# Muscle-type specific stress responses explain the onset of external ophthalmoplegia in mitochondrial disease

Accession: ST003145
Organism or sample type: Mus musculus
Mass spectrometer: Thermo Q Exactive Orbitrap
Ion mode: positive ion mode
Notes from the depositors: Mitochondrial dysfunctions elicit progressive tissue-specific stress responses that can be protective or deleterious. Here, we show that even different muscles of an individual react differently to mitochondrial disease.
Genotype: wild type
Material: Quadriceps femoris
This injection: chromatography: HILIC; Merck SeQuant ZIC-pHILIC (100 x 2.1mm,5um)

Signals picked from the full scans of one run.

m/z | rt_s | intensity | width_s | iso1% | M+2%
465.099 | 600 | 1.4e6 | 9 | - | -
125.984 | 600 | 1.2e6 | 15 | - | -
126.031 | 600 | 7.4e5 | 9 | - | -
72.055 | 601 | 2.6e6 | 5 | - | -
382.106 | 601 | 2.3e6 | 12 | - | -
57.045 | 602 | 2.0e6 | 7 | - | -
763.202 | 602 | 1.8e6 | 8 | - | -
634.131 | 602 | 1.2e6 | 7 | - | -
131.956 | 603 | 2.4e6 | 21 | - | -
769.258 | 605 | 2.3e6 | 8 | - | -
132.101 | 605 | 1.9e6 | 19 | - | -
132.112 | 605 | 1.4e6 | 14 | - | -
132.044 | 605 | 1.4e6 | 12 | - | -
132.099 | 605 | 1.3e6 | 21 | - | -
91.687 | 606 | 6.7e5 | 24 | - | -
115.050 | 607 | 1.4e6 | 21 | - | -
65.785 | 607 | 6.0e5 | 9 | - | -
394.216 | 608 | 1.5e6 | 9 | - | -
557.186 | 609 | 2.3e6 | 10 | - | -
57.045 | 609 | 2.3e6 | 8 | - | -
361.165 | 609 | 1.0e6 | 6 | - | -
87.055 | 609 | 9.5e5 | 17 | - | -
245.136 | 609 | 9.2e5 | 12 | - | -
301.102 | 610 | 2.3e6 | 6 | - | -
432.171 | 610 | 1.8e6 | 8 | - | -
207.989 | 612 | 2.3e6 | 7 | - | -
272.091 | 612 | 1.2e6 | 5 | - | -
230.096 | 613 | 2.1e6 | 14 | - | -
433.106 | 614 | 2.1e6 | 6 | - | -
57.045 | 614 | 1.8e6 | 5 | - | -
477.116 | 614 | 1.7e6 | 6 | - | -
293.145 | 614 | 1.1e6 | 5 | - | -
229.022 | 615 | 2.5e6 | 7 | - | -
129.066 | 615 | 1.6e6 | 10 | - | -
454.160 | 615 | 1.4e6 | 5 | - | -
101.071 | 616 | 2.4e6 | 10 | - | -
148.073 | 616 | 2.1e6 | 10 | - | -
171.077 | 616 | 2.0e6 | 10 | - | -
179.048 | 616 | 1.3e6 | 10 | - | -
224.986 | 616 | 1.1e6 | 7 | - | -
191.066 | 616 | 9.5e5 | 7 | - | -
260.944 | 616 | 7.2e5 | 8 | - | -
384.003 | 617 | 2.7e6 | 10 | - | -
233.059 | 617 | 1.3e6 | 8 | - | -
56.050 | 617 | 4.6e5 | 15 | - | -
204.098 | 619 | 1.4e6 | 6 | - | -
167.022 | 619 | 8.5e5 | 6 | - | -
291.065 | 619 | 4.2e5 | 5 | - | -
348.070 | 620 | 9.5e5 | 14 | - | -
190.071 | 620 | 9.0e5 | 8 | - | -
208.973 | 620 | 8.7e5 | 8 | - | -
131.047 | 620 | 5.8e5 | 8 | - | -
100.076 | 620 | 5.3e5 | 40 | - | -
377.099 | 621 | 1.7e6 | 7 | - | -
171.017 | 621 | 1.2e6 | 6 | - | -
169.061 | 621 | 1.1e6 | 8 | - | -
343.164 | 621 | 1.1e6 | 15 | - | -
326.108 | 621 | 1.0e6 | 8 | - | -
190.119 | 621 | 7.5e5 | 8 | - | -
178.873 | 621 | 7.2e5 | 6 | - | -
96.928 | 621 | 6.6e5 | 10 | - | -
295.080 | 621 | 5.0e5 | 6 | - | -
102.128 | 621 | 3.3e5 | 6 | - | -
288.075 | 622 | 4.5e5 | 19 | - | -
79.990 | 622 | 4.3e5 | 12 | - | -
58.065 | 622 | 1.6e5 | 15 | - | -
258.110 | 623 | 1.8e6 | 5 | - | -
130.159 | 623 | 3.1e5 | 10 | - | -
225.131 | 623 | 3.1e5 | 48 | - | -
60.081 | 623 | 2.8e5 | 19 | - | -
90.091 | 623 | 2.2e5 | 41 | - | -
222.029 | 626 | 2.8e6 | 9 | - | -
303.026 | 626 | 1.8e6 | 13 | - | -
223.972 | 626 | 1.6e6 | 10 | - | -
70.065 | 626 | 4.8e5 | 19 | - | -
202.180 | 626 | 3.4e5 | 47 | - | -
125.000 | 626 | 3.2e5 | 12 | - | -
113.000 | 626 | 3.2e5 | 7 | - | -
241.155 | 626 | 2.6e5 | 68 | - | -
110.071 | 627 | 2.0e6 | 5 | - | -
315.143 | 627 | 5.7e5 | 9 | - | -
171.096 | 627 | 5.3e5 | 29 | - | -
186.016 | 627 | 3.3e5 | 9 | - | -
305.024 | 627 | 2.7e5 | 13 | - | -
74.071 | 627 | 2.3e5 | 24 | - | -
227.123 | 628 | 2.4e6 | 13 | - | -
410.180 | 628 | 2.1e6 | 12 | - | -
82.052 | 628 | 1.5e6 | 13 | - | -
88.076 | 628 | 1.4e6 | 13 | - | -
56.778 | 628 | 5.4e5 | 6 | - | -
131.034 | 628 | 5.2e5 | 8 | - | -
185.070 | 628 | 5.1e5 | 7 | - | -
58.065 | 628 | 4.4e5 | 13 | - | -
230.122 | 628 | 3.0e5 | 13 | - | -
529.132 | 628 | 2.5e5 | 9 | - | -
267.068 | 629 | 1.8e6 | 15 | - | -
309.060 | 629 | 9.6e5 | 10 | - | -
95.060 | 629 | 5.5e5 | 12 | - | -
192.077 | 629 | 5.5e5 | 12 | - | -
193.144 | 629 | 3.7e5 | 40 | - | -
124.087 | 629 | 3.1e5 | 35 | - | -
227.479 | 629 | 2.7e5 | 8 | - | -
184.140 | 629 | 2.3e5 | 10 | - | -
110.071 | 630 | 2.6e6 | 9 | - | -
180.077 | 630 | 8.9e5 | 12 | - | -
148.056 | 630 | 6.9e5 | 8 | - | -
81.045 | 630 | 6.1e5 | 9 | - | -
149.058 | 630 | 4.8e5 | 9 | - | -
152.082 | 630 | 4.0e5 | 12 | - | -
211.085 | 630 | 3.3e5 | 13 | - | -
226.749 | 630 | 2.9e5 | 9 | - | -
209.103 | 631 | 2.8e6 | 12 | 9 | -
266.073 | 631 | 2.2e6 | 17 | - | -
164.082 | 631 | 1.9e6 | 13 | - | -
442.170 | 631 | 8.3e5 | 6 | - | -
254.019 | 631 | 7.6e5 | 10 | - | -
122.071 | 631 | 6.2e5 | 9 | - | -
534.197 | 631 | 4.8e5 | 9 | - | -
138.066 | 631 | 3.7e5 | 26 | - | -
411.183 | 631 | 2.8e5 | 9 | - | -
262.051 | 631 | 2.6e5 | 12 | - | -
182.093 | 631 | 2.1e5 | 9 | - | -
438.202 | 633 | 1.9e6 | 13 | 19 | -
227.099 | 633 | 1.4e6 | 7 | - | -
87.044 | 633 | 1.1e6 | 10 | - | -
491.177 | 633 | 9.7e5 | 12 | - | -
249.096 | 633 | 7.1e5 | 14 | - | -
227.208 | 633 | 6.7e5 | 10 | - | -
72.044 | 633 | 5.7e5 | 7 | - | -
266.067 | 633 | 3.7e5 | 13 | - | -
146.071 | 633 | 2.8e5 | 12 | - | -
274.069 | 633 | 1.9e5 | 9 | - | -
362.086 | 634 | 7.6e5 | 13 | - | -
86.096 | 634 | 2.6e5 | 13 | - | -
179.049 | 634 | 1.5e5 | 9 | - | -
86.060 | 635 | 1.2e6 | 12 | - | -
319.120 | 635 | 8.7e5 | 14 | 41 | -
219.098 | 635 | 4.0e5 | 14 | - | -
301.143 | 635 | 1.9e5 | 8 | - | -
176.876 | 635 | 1.8e5 | 9 | - | -
482.198 | 635 | 1.6e5 | 8 | - | -
436.118 | 636 | 3.4e5 | 12 | 61 | -
146.118 | 637 | 9.1e5 | 13 | - | -
183.087 | 637 | 2.0e5 | 7 | - | -
162.076 | 638 | 2.3e6 | 8 | - | -
60.045 | 638 | 2.2e6 | 9 | - | -
384.115 | 638 | 1.1e6 | 9 | - | -
562.095 | 638 | 5.9e5 | 9 | - | -
144.066 | 638 | 3.4e5 | 13 | - | -
181.962 | 638 | 2.5e5 | 7 | - | -
252.108 | 638 | 1.3e5 | 6 | - | -
224.128 | 639 | 2.4e6 | 54 | - | -
158.045 | 639 | 2.2e6 | 8 | - | -
203.223 | 639 | 1.3e6 | 14 | 15 | -
285.119 | 639 | 1.0e6 | 13 | 10 | -
214.011 | 639 | 9.1e5 | 7 | - | -
211.119 | 639 | 8.8e5 | 8 | - | -
222.112 | 639 | 7.5e5 | 50 | - | -
161.128 | 639 | 6.4e5 | 9 | - | -
272.172 | 639 | 5.6e5 | 14 | - | -
208.064 | 639 | 4.7e5 | 8 | 22 | -
242.077 | 639 | 4.6e5 | 8 | - | -
247.048 | 639 | 4.6e5 | 25 | - | -
194.033 | 639 | 3.8e5 | 6 | - | -
185.032 | 639 | 3.8e5 | 7 | - | -
251.967 | 639 | 3.6e5 | 5 | - | -
214.099 | 639 | 3.5e5 | 35 | - | -
212.085 | 639 | 3.2e5 | 30 | - | -
249.108 | 639 | 3.0e5 | 9 | - | -
383.095 | 639 | 2.6e5 | 8 | - | -
136.062 | 639 | 2.3e5 | 35 | - | -
196.170 | 639 | 2.2e5 | 25 | - | -
215.094 | 639 | 1.9e5 | 32 | - | -
231.064 | 639 | 1.8e5 | 8 | - | -
252.073 | 639 | 1.7e5 | 6 | - | -
147.113 | 639 | 1.6e5 | 27 | - | -
213.135 | 639 | 1.6e5 | 6 | - | -
221.113 | 639 | 1.4e5 | 5 | - | -
273.119 | 641 | 7.7e5 | 9 | - | -
276.167 | 641 | 6.6e5 | 8 | - | -
215.018 | 641 | 1.6e5 | 5 | - | -
112.050 | 641 | 1.5e5 | 5 | - | -
306.093 | 641 | 1.4e5 | 19 | - | -
542.068 | 641 | 1.3e5 | 7 | - | -
88.039 | 642 | 1.7e6 | 13 | - | -
157.074 | 642 | 5.3e5 | 10 | - | -
448.166 | 642 | 4.3e5 | 8 | - | -
150.076 | 642 | 3.9e5 | 20 | - | -
248.161 | 642 | 3.1e5 | 8 | - | -
209.957 | 642 | 1.9e5 | 7 | - | -
112.087 | 642 | 1.7e5 | 15 | - | -
347.085 | 642 | 1.5e5 | 6 | - | -
214.059 | 643 | 2.4e6 | 7 | 8 | 8
218.150 | 643 | 7.0e5 | 8 | - | -
212.105 | 643 | 2.2e5 | 26 | - | -
309.129 | 643 | 1.8e5 | 10 | - | -
180.062 | 643 | 1.5e5 | 8 | - | -
116.034 | 644 | 8.6e5 | 8 | - | -
246.156 | 644 | 8.4e5 | 9 | - | -
527.071 | 644 | 3.9e5 | 8 | - | -
